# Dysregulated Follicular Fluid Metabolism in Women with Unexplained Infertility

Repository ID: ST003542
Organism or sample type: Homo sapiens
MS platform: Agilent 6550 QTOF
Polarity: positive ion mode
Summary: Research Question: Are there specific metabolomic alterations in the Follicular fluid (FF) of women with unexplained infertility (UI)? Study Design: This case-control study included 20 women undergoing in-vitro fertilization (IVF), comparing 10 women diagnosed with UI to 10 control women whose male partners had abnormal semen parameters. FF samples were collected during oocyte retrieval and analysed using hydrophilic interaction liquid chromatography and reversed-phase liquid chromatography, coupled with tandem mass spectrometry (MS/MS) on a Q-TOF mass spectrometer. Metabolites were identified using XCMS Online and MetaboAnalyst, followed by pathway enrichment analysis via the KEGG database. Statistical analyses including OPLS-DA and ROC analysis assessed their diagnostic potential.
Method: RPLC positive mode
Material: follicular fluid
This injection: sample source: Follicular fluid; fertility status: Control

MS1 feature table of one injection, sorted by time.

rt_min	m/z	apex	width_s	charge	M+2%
5.66	339.232	4.6e3	15	-	-
5.66	265.178	3.7e3	52	-	-
5.66	244.225	3.7e3	18	-	-
5.66	317.171	3.1e3	26	-	-
5.66	229.150	2.9e3	30	-	-
5.66	324.140	2.6e3	14	-	-
5.66	203.142	2.6e3	69	-	-
5.66	133.065	2.3e3	81	-	-
5.66	199.168	2.2e3	74	-	-
5.66	165.163	1.9e3	32	-	-
5.66	581.242	1.9e3	22	-	-
5.66	411.233	1.8e3	15	-	-
5.66	128.982	1.6e3	112	-	-
5.66	374.250	1.5e3	28	-	-
5.71	359.202	1.0e4	19	-	-
5.71	177.087	9.5e3	22	-	-
5.71	376.099	9.1e3	22	-	-
5.71	180.101	8.6e3	15	-	-
5.71	338.230	7.0e3	19	-	-
5.71	483.302	6.2e3	15	-	-
5.71	179.142	6.1e3	41	-	-
5.71	375.196	5.8e3	15	-	-
5.71	296.219	5.7e3	62	-	-
5.71	331.041	5.7e3	22	-	-
5.71	391.192	5.6e3	19	-	-
5.71	386.238	5.6e3	15	-	-
5.71	283.149	5.2e3	19	-	-
5.71	284.999	4.2e3	22	-	-
5.71	149.107	3.9e3	33	-	-
5.71	353.023	3.7e3	19	-	-
5.71	523.200	3.3e3	44	-	-
5.71	207.098	3.3e3	15	-	-
5.71	370.243	2.9e3	30	-	-
5.71	490.239	2.6e3	15	-	-
5.71	150.111	2.5e3	134	-	-
5.71	164.919	2.2e3	44	-	-
5.71	263.161	2.2e3	93	-	-
5.71	225.184	2.1e3	33	-	-
5.71	243.134	2.1e3	69	-	-
5.71	316.119	1.9e3	18	-	-
5.71	154.124	1.7e3	52	-	-
5.71	247.166	1.7e3	26	-	-
5.71	144.994	1.4e3	33	-	-
5.71	279.193	1.4e3	32	-	-
5.78	386.272	7.5e3	18	-	-
5.78	136.112	3.4e3	54	-	-
5.78	471.091	1.9e3	26	-	-
5.78	465.158	1.8e3	23	-	-
5.78	186.999	1.4e3	26	-	-
5.85	130.158	8.0e3	19	-	-
5.85	407.222	7.0e3	15	-	-
5.85	533.402	6.6e3	15	-	-
5.85	110.104	2.4e3	34	-	-
5.91	521.252	1.0e4	11	-	-
5.91	516.298	7.8e3	15	-	-
5.91	433.312	4.2e3	26	-	-
5.91	169.988	3.9e3	289	-	-
5.91	434.310	3.9e3	26	-	-
5.91	461.345	3.4e3	22	-	-
5.91	215.592	3.2e3	15	-	-
5.91	419.298	3.0e3	22	-	-
5.91	349.196	2.2e3	36	-	-
5.91	507.202	2.2e3	15	-	-
5.91	405.283	1.6e3	18	-	-
5.97	416.282	9.8e3	18	-	-
5.97	491.253	9.6e3	26	1	-
5.97	475.173	5.2e3	22	1	-
5.97	460.209	5.0e3	22	-	-
5.97	825.429	4.5e3	18	1	-
5.97	236.626	4.4e3	22	-	-
5.97	450.179	3.5e3	22	-	-
5.97	414.270	3.3e3	22	-	-
5.97	199.617	2.6e3	18	-	-
5.97	796.562	2.6e3	15	-	-
5.97	293.107	2.5e3	22	-	-
5.97	348.263	2.3e3	18	-	-
5.97	375.245	2.2e3	15	-	-
6.03	142.158	1.0e4	15	-	-
6.03	449.345	8.0e3	29	1	-
6.03	181.158	3.8e3	111	-	-
6.03	208.141	2.8e3	18	-	-
6.03	493.334	2.0e3	15	-	-
6.03	449.309	1.9e3	22	-	-
6.09	430.296	7.5e3	22	-	-
6.09	435.252	7.3e3	15	-	-
6.09	273.183	5.7e3	32	-	-
6.09	425.154	5.6e3	67	1	-
6.09	446.293	5.2e3	18	-	-
6.09	265.192	4.1e3	18	-	-
6.09	318.253	3.7e3	21	-	-
6.14	443.286	9.2e3	17	-	-
6.14	283.116	7.5e3	59	-	-
6.14	271.077	7.0e3	29	-	-
6.14	493.267	4.2e3	29	-	-
6.14	150.126	3.6e3	51	-	-
6.14	585.266	3.4e3	21	-	-
6.14	205.157	2.4e3	116	-	-
6.14	457.240	2.2e3	21	-	-
6.14	583.255	1.6e3	21	-	-
6.21	390.272	7.6e3	25	-	-
6.21	360.272	6.9e3	25	-	-
6.21	325.226	6.7e3	18	-	-
6.21	444.289	5.2e3	29	-	-
6.21	384.271	5.2e3	42	-	-
6.21	350.204	4.8e3	14	-	-
6.21	362.265	4.5e3	14	-	-
6.21	444.309	4.2e3	25	-	-
6.21	182.154	4.0e3	17	-	-
6.21	474.245	3.8e3	17	-	-
6.21	112.969	3.6e3	282	-	-
6.21	473.219	3.4e3	25	-	-
6.21	283.184	3.4e3	43	-	-
6.21	228.195	3.3e3	36	-	-
6.21	427.282	3.0e3	14	-	-
6.21	427.246	2.9e3	21	-	-
6.21	173.013	2.8e3	282	-	-
6.21	439.231	2.7e3	25	-	-
6.21	620.294	2.5e3	14	-	-
6.21	291.119	2.0e3	17	-	-
6.21	442.311	2.0e3	14	-	-
6.21	345.167	1.9e3	26	-	-
6.21	307.187	1.9e3	51	-	-
6.27	330.223	7.9e3	14	-	-
6.27	415.151	6.6e3	73	1	-
6.27	490.202	4.5e3	29	-	-
6.27	218.022	4.1e3	269	-	-
6.27	155.106	3.9e3	32	-	-
6.27	221.116	3.8e3	50	-	-
6.27	195.173	3.7e3	46	-	-
6.27	306.089	3.4e3	75	-	-
6.27	502.298	3.4e3	32	-	-
6.27	355.221	3.2e3	25	-	-
6.27	267.191	3.0e3	92	-	-
6.27	251.163	2.7e3	44	-	-
6.27	259.167	2.4e3	36	-	-
6.27	352.169	2.4e3	18	-	-
6.27	325.199	2.2e3	26	-	-
6.27	229.179	2.2e3	21	-	-
6.27	188.034	2.2e3	325	-	-
6.27	114.065	1.8e3	21	-	-
6.27	369.173	1.6e3	25	-	-
6.32	599.385	1.0e4	25	1	-
6.32	272.126	7.7e3	29	-	-
6.32	350.171	7.2e3	26	-	-
6.32	474.323	6.9e3	14	-	-
6.32	414.227	5.1e3	25	-	-
6.32	161.095	5.0e3	42	-	-
6.32	622.311	5.0e3	22	1	-
6.32	434.777	4.3e3	18	-	-
6.32	293.178	4.0e3	25	-	-
6.32	211.168	3.9e3	47	-	-
6.32	217.157	3.5e3	72	-	-
6.32	165.053	3.2e3	29	-	-
6.32	490.320	2.9e3	14	-	-
6.32	525.215	2.7e3	43	-	-
6.32	202.999	2.5e3	239	-	-
6.32	281.187	2.1e3	22	-	-
6.32	473.106	1.9e3	36	-	-
6.32	111.983	1.8e3	151	-	-
6.32	247.142	1.8e3	32	-	-
6.32	127.978	1.7e3	72	-	-
6.32	112.955	1.7e3	36	-	-
6.32	186.066	1.6e3	35	-	-
6.38	425.307	9.5e3	18	-	-
6.38	447.290	9.2e3	14	1	-
6.38	207.173	8.7e3	45	-	-
6.38	489.243	7.2e3	29	-	-
6.38	295.116	5.9e3	29	-	-
6.38	484.288	5.6e3	29	-	-
6.38	191.142	5.5e3	127	-	-
6.38	442.332	5.4e3	15	-	-
6.38	277.179	4.9e3	32	-	-
6.38	453.165	4.6e3	32	-	-
6.38	309.201	4.6e3	46	-	-
6.38	428.281	3.8e3	29	-	-
6.38	189.991	3.7e3	266	-	-
6.38	504.274	3.3e3	25	-	-
6.38	237.182	3.0e3	92	-	-
6.38	155.973	2.8e3	359	-	-
6.38	488.298	2.8e3	51	-	-
6.38	150.111	2.7e3	58	-	-
6.38	255.168	2.4e3	40	-	-
6.38	206.164	1.7e3	21	-	-
6.38	231.136	1.7e3	29	-	-
6.44	548.359	1.0e4	19	-	-
6.44	117.069	8.4e3	146	-	-
6.44	107.085	8.2e3	71	-	-
6.44	103.054	6.2e3	81	-	-
6.44	438.315	5.5e3	22	-	-
6.44	397.198	4.8e3	29	-	-
6.44	308.194	4.1e3	29	-	-
6.44	445.210	3.2e3	25	-	-
6.44	473.259	2.9e3	18	-	-
6.44	485.282	2.8e3	25	-	-
6.44	441.205	2.8e3	25	-	-
6.44	494.253	2.6e3	15	-	-
6.44	442.206	2.3e3	26	-	-
6.44	254.246	2.3e3	67	-	-
6.44	564.239	2.0e3	18	-	-
6.44	247.167	1.9e3	36	-	-
6.44	189.971	1.8e3	171	-	-
6.44	139.050	1.6e3	26	-	-
6.51	387.249	8.6e3	28	-	-
6.51	317.209	7.6e3	22	-	-
6.51	480.401	7.0e3	25	-	-
6.51	486.264	6.7e3	32	1	-
6.51	403.172	6.6e3	39	-	-
6.51	571.318	5.6e3	25	1	-
6.51	112.999	4.5e3	203	-	-
6.51	149.095	4.3e3	39	-	-
6.51	104.061	3.1e3	25	-	-
6.51	431.240	3.1e3	38	-	-
6.51	265.178	3.0e3	73	-	-
6.51	214.215	3.0e3	36	-	-
6.51	385.162	2.8e3	54	-	-
6.51	643.281	2.5e3	15	-	-
6.51	111.968	2.2e3	173	-	-
6.51	136.061	2.1e3	33	-	-
6.51	154.989	2.1e3	239	-	-
6.51	102.046	2.0e3	70	-	-
6.51	389.257	1.8e3	22	-	-
6.57	332.277	1.0e4	24	-	-
6.57	221.152	9.2e3	38	-	-
6.57	139.122	8.0e3	11	-	-
6.57	141.958	8.0e3	302	-	-
6.57	346.292	5.5e3	21	-	-
6.57	530.292	5.1e3	28	-	-
6.57	241.202	4.8e3	28	-	-
6.57	133.064	4.1e3	106	-	-
6.57	625.271	3.5e3	47	-	-
6.57	485.235	3.0e3	21	-	-
6.57	354.261	2.8e3	35	-	-
6.57	175.015	2.4e3	30	-	-
6.57	113.106	2.1e3	39	-	-
6.57	177.163	2.0e3	42	-	-
6.57	128.982	1.9e3	32	-	-
6.57	413.263	1.8e3	51	-	-
6.63	331.128	9.6e3	28	-	-
6.63	244.225	6.9e3	35	-	-
6.63	114.983	6.4e3	291	-	-
6.63	290.267	4.5e3	41	-	-
6.63	200.200	3.7e3	24	-	-
6.63	177.068	2.9e3	127	-	-
6.63	172.988	2.9e3	297	-	-
6.63	538.333	2.7e3	17	-	-
6.63	263.198	2.2e3	21	-	-
6.69	592.384	7.6e3	13	-	-
6.69	325.141	6.3e3	28	-	-
6.69	301.177	5.8e3	21	-	-
6.69	223.073	5.7e3	31	-	-
6.69	251.069	5.5e3	27	-	-
6.69	429.188	3.5e3	72	-	-
6.69	284.126	3.5e3	34	-	-
6.69	255.172	3.4e3	84	-	-
6.69	366.262	3.3e3	51	-	-
6.69	249.111	3.2e3	38	-	-
6.69	301.213	2.2e3	18	-	-
6.69	133.926	2.1e3	301	-	-
6.69	173.094	2.0e3	55	-	-
6.69	204.006	1.9e3	195	-	-
6.74	386.286	1.0e4	58	1	-
6.74	288.252	8.6e3	43	1	-
6.74	347.123	5.9e3	30	-	-
6.74	267.173	5.3e3	95	-	-
6.74	195.083	5.2e3	20	-	-
6.74	374.281	4.8e3	73	-	-
6.74	179.083	3.8e3	60	-	-
6.74	403.136	2.8e3	23	-	-
6.74	225.183	2.7e3	77	-	-
6.80	119.048	9.8e3	92	-	-
6.80	233.188	8.3e3	42	-	-
6.80	153.135	7.4e3	13	-	-
6.80	167.083	5.5e3	36	-	-
6.80	469.291	4.3e3	39	-	-
6.80	229.156	3.5e3	107	-	-
6.80	214.252	3.4e3	32	-	-
6.80	469.180	2.8e3	42	-	-
6.80	163.147	2.8e3	215	-	-
6.80	375.263	2.7e3	32	-	-
6.80	231.172	2.7e3	69	-	-
6.80	492.364	2.6e3	49	-	-
6.80	178.077	2.5e3	39	-	-
6.80	410.166	1.9e3	23	-	-
6.80	519.309	1.8e3	16	-	-
6.85	121.101	1.0e4	56	-	-
6.85	351.212	7.5e3	39	1	-
6.85	346.273	7.4e3	109	-	-
6.85	171.116	6.4e3	84	-	-
6.85	187.147	5.4e3	96	-	-
6.85	580.271	5.3e3	16	-	-
6.85	155.084	4.9e3	72	-	-
6.85	142.076	4.9e3	73	-	-
6.85	412.287	4.4e3	20	-	-
6.85	241.157	3.3e3	42	-	-
6.85	189.126	3.1e3	92	-	-
6.85	335.196	2.9e3	26	-	-
6.85	879.690	2.7e3	26	2	-
6.85	447.193	2.6e3	16	-	-
6.85	466.312	2.6e3	16	-	-
6.90	585.266	1.0e4	32	1	-
6.90	239.177	1.0e4	38	1	-
6.90	378.238	8.0e3	35	-	-
6.90	133.085	7.5e3	32	-	-
6.90	173.131	7.3e3	58	-	-
6.90	201.163	6.7e3	65	-	-
6.90	129.068	6.3e3	103	-	-
6.90	157.100	6.2e3	120	-	-
6.90	397.229	6.1e3	35	-	-
6.90	213.162	5.7e3	55	-	-
6.90	165.069	5.6e3	66	-	-
6.90	143.084	5.4e3	72	-	-
6.90	636.410	4.9e3	13	-	-
6.90	340.236	4.7e3	32	-	-
6.90	199.147	4.7e3	73	-	-
6.90	995.459	4.3e3	16	-	-
6.90	185.131	4.3e3	107	-	-
6.90	175.147	3.9e3	120	-	-
6.90	245.188	3.9e3	93	-	-
6.90	183.115	3.8e3	96	-	-
6.90	211.146	3.8e3	110	-	-
6.90	257.224	3.7e3	29	-	-
6.90	189.162	3.5e3	145	-	-
6.90	430.326	3.5e3	35	-	-
6.90	532.245	3.1e3	35	-	-
6.90	106.073	3.0e3	87	-	-
6.90	215.141	2.4e3	94	-	-
6.90	535.286	2.3e3	22	-	-
6.90	411.196	2.3e3	35	-	-
6.90	523.284	1.7e3	13	-	-
6.90	491.254	1.7e3	22	-	-
6.96	141.069	1.0e4	114	-	-
6.96	133.100	9.3e3	114	-	-
6.96	131.084	8.7e3	111	-	-
6.96	395.253	8.4e3	35	1	-
6.96	441.247	7.7e3	38	1	-
6.96	147.116	6.3e3	124	-	-
6.96	399.184	5.3e3	65	-	-
6.96	456.180	5.0e3	35	1	-
6.96	161.131	4.6e3	114	-	-
6.96	446.169	4.4e3	32	-	-
6.96	353.185	3.8e3	38	-	-
6.96	227.178	3.8e3	92	-	-
6.96	223.145	3.7e3	26	-	-
6.96	197.131	3.3e3	92	-	-
6.96	515.263	3.3e3	35	-	-
6.96	496.395	3.1e3	46	-	-
6.96	116.106	2.8e3	88	-	-
6.96	513.230	2.6e3	29	-	-
6.96	156.091	2.5e3	29	-	-
6.96	225.162	2.4e3	45	-	-
6.96	443.256	2.4e3	16	-	-
6.96	713.404	2.2e3	13	-	-
7.01	215.178	6.8e3	92	-	-
7.01	558.286	4.6e3	32	-	-
7.01	169.102	4.3e3	45	-	-
7.01	280.212	4.3e3	55	-	-
7.01	209.129	3.7e3	52	-	-
7.01	297.132	2.9e3	52	-	-
7.01	725.192	2.4e3	16	-	-
7.01	690.310	2.3e3	19	-	-
7.01	473.197	2.3e3	29	-	-
7.01	373.126	2.3e3	19	-	-
7.01	313.119	1.8e3	22	-	-
7.01	181.099	1.7e3	32	-	-
7.06	741.382	8.6e3	10	-	-
7.06	369.179	6.1e3	38	-	-
7.06	371.197	3.8e3	19	-	-
7.06	237.111	3.2e3	52	-	-
7.06	360.206	3.2e3	13	-	-
7.06	583.251	2.6e3	53	-	-
7.06	453.184	2.4e3	48	-	-
7.06	379.150	2.4e3	35	-	-
7.06	449.146	1.9e3	26	-	-
7.12	414.237	1.0e4	39	-	-
7.12	428.312	4.6e3	29	-	-
7.12	853.148	3.3e3	35	-	-
7.12	851.150	2.5e3	29	-	-
7.12	285.184	2.3e3	42	-	-
7.12	410.285	2.2e3	29	-	-
7.17	228.267	5.7e3	35	-	-
7.17	363.109	4.8e3	35	-	-
7.17	462.298	3.0e3	36	-	-
7.17	227.069	2.4e3	29	-	-
7.17	217.103	2.2e3	40	-	-
7.17	501.306	2.0e3	19	-	-
7.17	463.164	1.5e3	25	-	-
7.22	317.113	1.0e4	35	1	-
7.22	195.121	7.0e3	40	-	-
7.22	440.274	3.8e3	36	-	-
7.22	379.081	2.8e3	35	-	-
7.22	410.099	2.7e3	22	-	-
7.22	347.129	2.3e3	19	-	-
7.27	426.317	9.6e3	29	1	-
7.27	457.325	8.8e3	73	1	-
7.27	780.453	7.5e3	13	-	-
7.27	402.225	5.9e3	73	1	-
7.27	269.207	5.4e3	56	-	-
7.27	393.210	3.2e3	13	-	-
7.27	434.335	3.2e3	29	-	-
7.27	226.215	3.2e3	43	-	-
